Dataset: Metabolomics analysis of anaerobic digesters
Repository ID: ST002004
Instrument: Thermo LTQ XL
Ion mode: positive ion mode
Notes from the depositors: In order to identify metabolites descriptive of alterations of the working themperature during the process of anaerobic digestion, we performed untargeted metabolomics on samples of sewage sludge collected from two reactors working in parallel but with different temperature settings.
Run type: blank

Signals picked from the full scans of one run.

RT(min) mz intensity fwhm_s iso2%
9.92 150.094 1.1e4 35 -
9.92 391.284 9.6e3 22 -
9.92 182.031 9.0e3 13 -
9.92 399.999 8.9e3 22 -
9.92 61.047 6.0e3 13 -
9.92 60.349 5.9e3 9 -
9.92 213.934 5.1e3 8 -
9.94 345.170 2.0e4 13 -
9.94 59.061 1.1e4 5 -
9.94 200.018 8.7e3 6 -
9.94 167.110 7.9e3 7 -
9.94 59.073 7.5e3 37 -
9.94 158.986 6.6e3 13 -
9.95 164.106 3.9e4 13 -
9.95 200.019 1.1e4 11 -
9.95 406.073 6.5e3 10 -
9.97 146.099 6.4e3 13 -
9.98 112.895 2.7e4 21 -
9.98 146.094 1.5e4 16 -
9.98 151.096 1.1e4 18 -
9.98 164.100 9.4e3 26 -
9.98 243.287 7.8e3 6 -
10.00 74.096 1.3e5 16 -
10.00 88.075 1.2e5 137 -
10.00 286.106 4.5e4 10 -
10.00 303.067 3.1e4 9 -
10.00 199.180 9.2e3 13 -
10.00 277.104 8.5e3 16 -
10.00 214.083 7.8e3 16 -
10.00 94.929 5.9e3 20 -
10.01 284.084 9.4e3 13 -
10.01 269.101 9.2e3 13 -
10.03 286.098 1.6e4 35 -
10.03 164.118 1.4e4 6 -
10.04 341.023 6.7e3 9 -
10.06 309.098 2.4e4 36 -
10.06 398.002 1.6e4 12 -
10.06 193.142 7.6e3 21 -
10.07 165.109 1.9e5 26 -
10.07 288.121 1.1e4 8 -
